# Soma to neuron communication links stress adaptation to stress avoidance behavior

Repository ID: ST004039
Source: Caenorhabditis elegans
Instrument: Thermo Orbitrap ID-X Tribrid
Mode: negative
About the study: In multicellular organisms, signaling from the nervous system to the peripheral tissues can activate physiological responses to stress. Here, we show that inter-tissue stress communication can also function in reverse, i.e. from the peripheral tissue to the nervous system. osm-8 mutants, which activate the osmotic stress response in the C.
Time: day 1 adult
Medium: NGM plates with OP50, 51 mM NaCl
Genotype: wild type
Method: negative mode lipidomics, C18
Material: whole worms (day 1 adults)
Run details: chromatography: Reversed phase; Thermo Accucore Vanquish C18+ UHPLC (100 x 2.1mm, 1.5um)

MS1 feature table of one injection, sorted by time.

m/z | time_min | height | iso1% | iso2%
399.166 | 13.84 | 8.0e4 | - | -
280.236 | 13.84 | 6.3e4 | - | -
1466.059 | 13.86 | 2.2e5 | 82 | 39
629.500 | 13.89 | 4.1e5 | 34 | -
1492.074 | 13.89 | 1.5e5 | - | -
591.339 | 13.89 | 6.3e4 | - | -
330.164 | 13.89 | 5.9e4 | - | -
563.271 | 13.89 | 5.6e4 | - | -
545.457 | 13.91 | 2.4e5 | 37 | -
355.212 | 13.91 | 9.3e4 | - | -
800.581 | 13.91 | 7.8e4 | - | -
358.195 | 13.91 | 6.2e4 | - | -
1460.070 | 13.94 | 4.5e5 | 90 | 45
1434.055 | 13.94 | 1.1e5 | 100 | -
339.254 | 13.94 | 7.7e4 | - | -
360.174 | 13.94 | 6.4e4 | - | -
1486.085 | 13.97 | 4.2e5 | 89 | 51
774.565 | 13.97 | 2.8e5 | 48 | -
824.542 | 13.97 | 2.5e5 | 48 | -
1490.117 | 13.97 | 2.1e5 | 98 | 30
798.564 | 13.97 | 1.9e5 | 49 | -
713.557 | 13.97 | 1.7e5 | 36 | -
798.526 | 13.97 | 1.2e5 | 71 | -
742.575 | 13.97 | 1.2e5 | 47 | -
623.489 | 13.97 | 8.6e4 | - | -
742.483 | 13.97 | 7.3e4 | - | -
300.153 | 13.97 | 6.7e4 | - | -
818.591 | 13.97 | 5.8e4 | - | -
727.410 | 13.99 | 4.5e5 | 59 | 24
772.549 | 13.99 | 3.8e5 | 57 | -
673.504 | 13.99 | 2.0e5 | 64 | -
389.291 | 13.99 | 6.0e4 | - | -
302.165 | 14.02 | 4.1e5 | 26 | 16
803.627 | 14.02 | 2.9e5 | 49 | -
790.405 | 14.02 | 1.1e5 | 68 | -
914.610 | 14.02 | 1.1e5 | 46 | -
852.611 | 14.02 | 6.5e4 | - | -
519.317 | 14.02 | 6.1e4 | - | -
762.544 | 14.04 | 1.2e5 | - | -
475.291 | 14.04 | 8.6e4 | - | -
376.169 | 14.04 | 6.5e4 | - | -
393.213 | 14.04 | 5.2e4 | - | -
812.580 | 14.07 | 1.2e5 | 35 | -
397.259 | 14.07 | 6.2e4 | - | -
598.541 | 14.09 | 2.0e5 | - | -
796.586 | 14.09 | 1.5e5 | 53 | -
830.591 | 14.09 | 9.3e4 | - | -
409.332 | 14.09 | 5.5e4 | - | -
926.609 | 14.12 | 2.4e5 | 49 | -
787.596 | 14.12 | 9.6e4 | - | -
395.316 | 14.12 | 5.5e4 | - | -
897.641 | 14.12 | 5.2e4 | - | -
615.520 | 14.14 | 2.7e5 | 37 | -
847.580 | 14.14 | 5.6e4 | - | -
713.532 | 14.14 | 5.5e4 | - | -
736.528 | 14.17 | 4.0e5 | 50 | -
808.585 | 14.17 | 2.5e5 | 57 | -
738.545 | 14.17 | 1.9e5 | 51 | -
764.560 | 14.17 | 1.0e5 | - | -
792.554 | 14.17 | 8.8e4 | - | -
784.585 | 14.17 | 5.9e4 | - | -
365.267 | 14.17 | 5.2e4 | - | -
704.523 | 14.19 | 2.9e5 | 54 | -
715.528 | 14.19 | 7.3e4 | - | -
683.583 | 14.22 | 1.4e5 | 40 | -
848.542 | 14.22 | 1.0e5 | - | -
832.547 | 14.25 | 2.0e5 | 44 | -
335.171 | 14.25 | 7.6e4 | - | -
640.515 | 14.25 | 6.2e4 | - | -
782.557 | 14.27 | 4.5e5 | 43 | 14
915.641 | 14.27 | 1.8e5 | 72 | -
597.492 | 14.27 | 1.1e5 | - | -
621.473 | 14.27 | 8.4e4 | - | -
697.562 | 14.30 | 1.7e5 | - | -
806.591 | 14.30 | 1.1e5 | 70 | -
804.554 | 14.30 | 1.1e5 | - | -
828.575 | 14.30 | 9.6e4 | - | -
836.613 | 14.30 | 5.6e4 | - | -
483.332 | 14.30 | 5.5e4 | - | -
786.565 | 14.30 | 5.3e4 | - | -
816.620 | 14.32 | 2.7e5 | 70 | -
688.572 | 14.32 | 1.5e5 | - | -
1492.152 | 14.32 | 1.4e5 | - | -
429.249 | 14.32 | 1.3e5 | - | -
789.564 | 14.32 | 8.8e4 | 72 | -
441.213 | 14.32 | 7.1e4 | - | -
447.187 | 14.32 | 5.7e4 | - | -
685.562 | 14.35 | 4.8e5 | 52 | -
800.580 | 14.35 | 4.1e5 | 52 | -
699.618 | 14.35 | 3.1e5 | - | -
699.546 | 14.35 | 2.4e5 | - | -
682.562 | 14.35 | 2.0e5 | 32 | -
798.526 | 14.35 | 1.2e5 | - | -
301.217 | 14.35 | 8.1e4 | - | -
353.160 | 14.35 | 6.5e4 | - | -
465.234 | 14.35 | 6.1e4 | - | -
341.124 | 14.35 | 6.1e4 | - | -
281.103 | 14.35 | 6.0e4 | - | -
589.286 | 14.35 | 5.8e4 | - | -
289.993 | 14.35 | 5.4e4 | - | -
675.533 | 14.37 | 3.0e5 | 47 | -
1499.187 | 14.37 | 9.6e4 | - | -
383.207 | 14.37 | 7.4e4 | - | -
301.093 | 14.37 | 6.4e4 | - | -
409.296 | 14.37 | 5.7e4 | - | -
427.343 | 14.37 | 5.4e4 | - | -
661.505 | 14.40 | 4.2e5 | 45 | -
774.564 | 14.40 | 2.3e5 | - | -
761.593 | 14.40 | 2.2e5 | 51 | -
314.010 | 14.40 | 8.6e4 | - | -
289.998 | 14.40 | 6.4e4 | - | -
483.369 | 14.40 | 6.1e4 | - | -
445.280 | 14.40 | 5.9e4 | - | -
395.192 | 14.40 | 5.8e4 | - | -
551.271 | 14.40 | 5.4e4 | - | -
896.637 | 14.42 | 4.4e5 | 58 | -
764.559 | 14.42 | 4.0e5 | 39 | -
940.625 | 14.42 | 8.7e4 | 82 | -
914.609 | 14.42 | 7.9e4 | - | -
702.495 | 14.45 | 3.1e5 | 48 | -
642.568 | 14.45 | 2.5e5 | 53 | -
685.504 | 14.45 | 1.8e5 | - | -
854.627 | 14.45 | 1.7e5 | - | -
313.078 | 14.45 | 1.7e5 | - | -
761.535 | 14.45 | 1.5e5 | - | -
493.462 | 14.45 | 1.5e5 | - | -
682.505 | 14.45 | 1.4e5 | 48 | -
675.475 | 14.45 | 1.1e5 | 51 | -
701.560 | 14.45 | 9.7e4 | - | -
346.159 | 14.45 | 5.3e4 | - | -
770.570 | 14.47 | 2.8e5 | 62 | -
686.512 | 14.47 | 2.6e5 | - | -
461.239 | 14.47 | 2.2e5 | - | -
325.166 | 14.47 | 1.3e5 | - | -
325.202 | 14.47 | 9.4e4 | - | -
402.221 | 14.47 | 5.4e4 | - | -
418.216 | 14.50 | 6.9e4 | - | -
469.244 | 14.50 | 5.6e4 | - | -
738.544 | 14.52 | 4.1e5 | 52 | -
754.538 | 14.52 | 3.4e5 | 50 | -
824.541 | 14.52 | 3.4e5 | 63 | -
908.638 | 14.52 | 1.4e5 | - | -
798.565 | 14.52 | 1.3e5 | - | -
413.181 | 14.52 | 1.0e5 | - | -
529.302 | 14.52 | 6.3e4 | - | -
416.237 | 14.52 | 5.9e4 | - | -
519.317 | 14.52 | 5.9e4 | - | -
387.275 | 14.52 | 5.7e4 | - | -
334.159 | 14.52 | 5.5e4 | - | -
267.160 | 14.52 | 5.4e4 | - | -
727.548 | 14.55 | 3.9e5 | 23 | -
1486.085 | 14.55 | 3.5e5 | 97 | -
473.283 | 14.55 | 1.5e5 | - | -
1448.070 | 14.55 | 1.4e5 | - | -
457.208 | 14.55 | 7.3e4 | - | -
393.213 | 14.55 | 6.5e4 | - | -
331.213 | 14.55 | 5.7e4 | - | -
759.601 | 14.55 | 5.6e4 | - | -
499.255 | 14.55 | 5.6e4 | - | -
762.543 | 14.57 | 3.1e5 | 64 | -
812.580 | 14.57 | 9.7e4 | - | -
650.508 | 14.57 | 6.2e4 | - | -
591.302 | 14.57 | 5.8e4 | - | -
521.260 | 14.57 | 5.5e4 | - | -
545.333 | 14.57 | 5.5e4 | - | -
674.513 | 14.60 | 3.2e5 | - | -
1474.086 | 14.60 | 3.0e5 | 81 | 55
842.627 | 14.60 | 2.1e5 | 46 | -
848.646 | 14.60 | 2.0e5 | 60 | -
623.489 | 14.60 | 1.4e5 | - | -
298.247 | 14.60 | 1.1e5 | - | -
615.520 | 14.60 | 9.7e4 | - | -
451.218 | 14.60 | 6.4e4 | - | -
1462.086 | 14.62 | 5.4e5 | 96 | 43
812.542 | 14.62 | 4.3e5 | 59 | -
761.570 | 14.62 | 1.9e5 | - | -
591.339 | 14.62 | 6.8e4 | - | -
405.249 | 14.62 | 5.7e4 | - | -
270.216 | 14.62 | 5.4e4 | - | -
575.344 | 14.62 | 5.3e4 | - | -
471.296 | 14.62 | 5.2e4 | - | -
311.114 | 14.62 | 5.2e4 | - | -
830.627 | 14.65 | 1.6e5 | - | -
772.585 | 14.65 | 1.1e5 | - | -
469.353 | 14.65 | 6.0e4 | - | -
507.244 | 14.65 | 5.6e4 | - | -
776.559 | 14.68 | 1.1e5 | - | -
816.575 | 14.68 | 9.6e4 | - | -
1482.089 | 14.68 | 7.2e4 | - | -
443.301 | 14.68 | 6.1e4 | - | -
784.585 | 14.70 | 2.1e5 | 58 | -
832.549 | 14.70 | 8.0e4 | - | -
605.479 | 14.73 | 4.9e5 | 49 | -
637.505 | 14.73 | 2.6e5 | 48 | -
731.570 | 14.73 | 2.2e5 | 44 | -
858.677 | 14.73 | 1.5e5 | - | -
858.579 | 14.73 | 8.7e4 | - | -
340.293 | 14.73 | 7.2e4 | - | -
780.554 | 14.75 | 5.4e5 | 55 | 13
844.606 | 14.75 | 2.4e5 | 54 | -
920.637 | 14.75 | 6.3e4 | - | -
667.552 | 14.80 | 1.4e5 | - | -
940.625 | 14.83 | 3.9e5 | 55 | 19
642.568 | 14.83 | 2.6e5 | 32 | -
689.531 | 14.83 | 2.0e5 | - | -
843.655 | 14.83 | 1.4e5 | 51 | -
861.597 | 14.83 | 9.1e4 | 67 | -
796.585 | 14.83 | 5.8e4 | - | -
545.260 | 14.83 | 5.4e4 | - | -
477.307 | 14.83 | 5.2e4 | - | -
740.560 | 14.85 | 4.1e5 | 56 | -
288.031 | 14.85 | 2.9e5 | - | -
896.637 | 14.85 | 8.4e4 | - | -
885.641 | 14.85 | 6.7e4 | - | -
289.993 | 14.85 | 6.2e4 | - | -
314.010 | 14.85 | 5.9e4 | - | -
682.599 | 14.88 | 4.2e5 | 42 | -
572.432 | 14.88 | 3.3e5 | 28 | -
640.552 | 14.88 | 3.2e5 | 42 | -
828.612 | 14.88 | 1.6e5 | - | -
580.531 | 14.88 | 1.4e5 | - | -
805.643 | 14.88 | 5.5e4 | - | -
704.523 | 14.90 | 4.1e5 | 42 | -
796.546 | 14.90 | 1.1e5 | - | -
953.680 | 14.90 | 7.8e4 | - | -
716.531 | 14.93 | 1.0e5 | - | -
800.580 | 14.93 | 8.2e4 | - | -
775.572 | 14.93 | 8.1e4 | - | -
674.513 | 14.95 | 3.6e5 | - | -
1463.089 | 14.95 | 1.6e5 | - | -
812.580 | 14.95 | 1.5e5 | 58 | -
874.557 | 14.95 | 9.9e4 | - | -
854.626 | 14.95 | 9.6e4 | - | -
871.626 | 14.95 | 8.7e4 | - | -
599.489 | 14.95 | 5.7e4 | - | -
257.240 | 14.95 | 5.4e4 | - | -
485.275 | 14.95 | 5.2e4 | - | -
776.580 | 14.98 | 4.8e5 | 49 | -
812.542 | 14.98 | 2.9e5 | 53 | -
847.653 | 14.98 | 2.9e5 | - | -
848.648 | 14.98 | 2.9e5 | 58 | -
945.632 | 14.98 | 1.6e5 | 61 | -
598.516 | 14.98 | 1.5e5 | - | -
447.187 | 14.98 | 5.7e4 | - | -
330.164 | 14.98 | 5.4e4 | - | -
820.606 | 15.01 | 4.8e5 | 41 | -
816.575 | 15.01 | 1.6e5 | 58 | -
808.547 | 15.01 | 1.5e5 | - | -
649.504 | 15.01 | 1.2e5 | - | -
288.998 | 15.01 | 1.2e5 | - | -
1458.090 | 15.01 | 1.1e5 | - | -
908.638 | 15.01 | 8.8e4 | - | -
316.148 | 15.01 | 6.4e4 | - | -
349.187 | 15.01 | 5.9e4 | - | -
473.203 | 15.01 | 5.8e4 | - | -
573.291 | 15.01 | 5.2e4 | - | -
477.234 | 15.03 | 1.8e5 | - | -
299.223 | 15.03 | 8.2e4 | - | -
451.218 | 15.03 | 7.6e4 | - | -
395.316 | 15.03 | 6.9e4 | - | -
280.236 | 15.03 | 6.4e4 | - | -
365.267 | 15.03 | 6.2e4 | - | -
573.328 | 15.03 | 5.9e4 | - | -
411.202 | 15.03 | 5.7e4 | - | -
672.578 | 15.06 | 5.1e5 | 44 | -
612.557 | 15.06 | 2.3e5 | 49 | -
850.557 | 15.06 | 1.6e5 | 53 | -
611.489 | 15.06 | 8.8e4 | - | -
834.560 | 15.06 | 8.6e4 | - | -
387.239 | 15.06 | 8.1e4 | - | -
1490.172 | 15.06 | 7.8e4 | - | -
749.536 | 15.06 | 7.0e4 | - | -
577.323 | 15.06 | 6.3e4 | - | -
748.386 | 15.08 | 1.9e5 | - | -
899.646 | 15.08 | 1.7e5 | 51 | -
690.495 | 15.08 | 1.1e5 | - | -
459.296 | 15.08 | 5.4e4 | - | -
638.508 | 15.11 | 1.3e5 | - | -
559.312 | 15.11 | 7.0e4 | - | -
868.642 | 15.11 | 6.5e4 | - | -
515.322 | 15.11 | 6.0e4 | - | -
531.245 | 15.11 | 5.3e4 | - | -
745.538 | 15.13 | 1.6e5 | - | -
776.559 | 15.13 | 1.1e5 | - | -
851.675 | 15.16 | 1.9e5 | - | -
896.638 | 15.16 | 1.8e5 | 52 | -
395.389 | 15.16 | 1.8e5 | - | -
843.692 | 15.16 | 1.6e5 | - | -
871.651 | 15.16 | 1.5e5 | - | -
471.296 | 15.16 | 6.6e4 | - | -
261.171 | 15.16 | 6.2e4 | - | -
719.314 | 15.16 | 5.7e4 | - | -
832.547 | 15.18 | 2.8e5 | 57 | -
401.218 | 15.18 | 1.9e5 | - | -
547.276 | 15.18 | 9.1e4 | - | -
390.185 | 15.18 | 6.4e4 | - | -
389.291 | 15.18 | 6.0e4 | - | -
485.312 | 15.18 | 5.5e4 | - | -
691.565 | 15.21 | 3.5e5 | 42 | 30
797.611 | 15.21 | 2.3e5 | - | -
1407.139 | 15.21 | 2.1e5 | 104 | -
777.624 | 15.21 | 2.0e5 | - | -
815.570 | 15.21 | 1.6e5 | - | -
769.580 | 15.21 | 1.3e5 | - | -
591.302 | 15.21 | 7.1e4 | - | -
543.281 | 15.21 | 6.7e4 | - | -
427.270 | 15.21 | 6.2e4 | - | -
455.301 | 15.21 | 6.1e4 | - | -
637.505 | 15.23 | 4.1e5 | - | -
780.554 | 15.23 | 3.9e5 | 45 | -
801.645 | 15.23 | 1.8e5 | - | -
655.587 | 15.23 | 1.3e5 | - | -
701.593 | 15.23 | 1.1e5 | - | -
802.596 | 15.23 | 1.0e5 | - | -
731.604 | 15.23 | 9.4e4 | - | -
742.539 | 15.26 | 4.4e5 | 51 | -
929.656 | 15.26 | 3.7e5 | 40 | 20
815.544 | 15.26 | 2.5e5 | 48 | -
814.596 | 15.26 | 2.2e5 | 59 | -
1413.151 | 15.26 | 2.1e5 | 99 | -
545.297 | 15.26 | 6.4e4 | - | -
605.318 | 15.26 | 5.3e4 | - | -
713.593 | 15.28 | 2.8e5 | - | -
874.644 | 15.28 | 2.0e5 | - | -
613.486 | 15.28 | 1.9e5 | - | -
743.606 | 15.28 | 1.5e5 | - | -
704.510 | 15.28 | 1.2e5 | - | -
840.611 | 15.28 | 7.8e4 | - | -
820.607 | 15.31 | 3.2e5 | - | -
838.557 | 15.31 | 1.8e5 | 49 | -
1491.183 | 15.31 | 6.4e4 | - | -
833.610 | 15.33 | 1.5e5 | - | -
1489.103 | 15.33 | 1.4e5 | - | -
806.592 | 15.33 | 1.1e5 | - | -
462.242 | 15.33 | 5.8e4 | - | -
908.637 | 15.36 | 2.6e5 | 71 | -
690.495 | 15.36 | 1.3e5 | - | -
812.542 | 15.36 | 1.3e5 | - | -
810.601 | 15.36 | 8.4e4 | - | -
411.202 | 15.36 | 6.1e4 | - | -
404.200 | 15.36 | 5.3e4 | - | -
476.258 | 15.36 | 5.2e4 | - | -
887.682 | 15.39 | 3.5e5 | - | -
832.606 | 15.39 | 5.9e4 | - | -
367.249 | 15.39 | 5.3e4 | - | -
523.509 | 15.41 | 4.9e5 | 37 | -
817.643 | 15.41 | 2.4e5 | 47 | -
928.625 | 15.41 | 1.1e5 | 58 | -
325.311 | 15.41 | 6.2e4 | - | -
519.317 | 15.41 | 5.9e4 | - | -
738.543 | 15.44 | 2.9e5 | 57 | -
429.176 | 15.44 | 7.5e4 | - | -
301.217 | 15.44 | 7.3e4 | - | -
358.195 | 15.44 | 6.1e4 | - | -
305.124 | 15.44 | 6.0e4 | - | -
323.150 | 15.44 | 5.7e4 | - | -
521.260 | 15.44 | 5.7e4 | - | -
613.462 | 15.46 | 1.6e5 | - | -
311.186 | 15.46 | 1.4e5 | - | -
487.255 | 15.46 | 1.1e5 | - | -
493.229 | 15.46 | 9.5e4 | - | -
443.192 | 15.46 | 7.5e4 | - | -
376.169 | 15.46 | 6.3e4 | - | -
375.238 | 15.46 | 6.3e4 | - | -
371.134 | 15.46 | 5.7e4 | - | -
573.328 | 15.46 | 5.4e4 | - | -
773.617 | 15.49 | 4.7e5 | 56 | -
1484.106 | 15.49 | 2.1e5 | 68 | -
666.495 | 15.49 | 1.6e5 | - | -
1476.077 | 15.49 | 1.0e5 | - | -
789.540 | 15.49 | 1.0e5 | - | -
256.200 | 15.49 | 7.3e4 | - | -
910.649 | 15.49 | 5.9e4 | - | -
612.557 | 15.51 | 3.4e5 | 40 | -
830.590 | 15.51 | 1.8e5 | - | -
363.166 | 15.51 | 9.6e4 | - | -
719.314 | 15.51 | 7.8e4 | - | -
561.292 | 15.51 | 7.5e4 | - | -
802.640 | 15.54 | 4.4e5 | 54 | -
684.615 | 15.54 | 1.3e5 | - | -
838.617 | 15.54 | 1.3e5 | - | -
395.192 | 15.54 | 6.1e4 | - | -
509.260 | 15.54 | 5.4e4 | - | -
771.635 | 15.56 | 2.6e5 | 46 | -
770.531 | 15.56 | 1.6e5 | 43 | -
301.093 | 15.56 | 5.8e4 | - | -
360.174 | 15.56 | 5.4e4 | - | -
627.511 | 15.56 | 5.3e4 | - | -
898.653 | 15.59 | 1.3e5 | - | -
896.637 | 15.59 | 1.3e5 | - | -
798.601 | 15.59 | 1.2e5 | 57 | -
673.556 | 15.59 | 1.0e5 | - | -
772.586 | 15.61 | 2.7e5 | 61 | -
818.627 | 15.61 | 2.4e5 | 51 | -
830.635 | 15.61 | 1.1e5 | - | -
864.573 | 15.61 | 9.8e4 | - | -
325.275 | 15.61 | 7.0e4 | - | -
842.625 | 15.61 | 6.9e4 | - | -
729.588 | 15.64 | 5.6e5 | 41 | -
954.640 | 15.64 | 1.3e5 | 58 | -
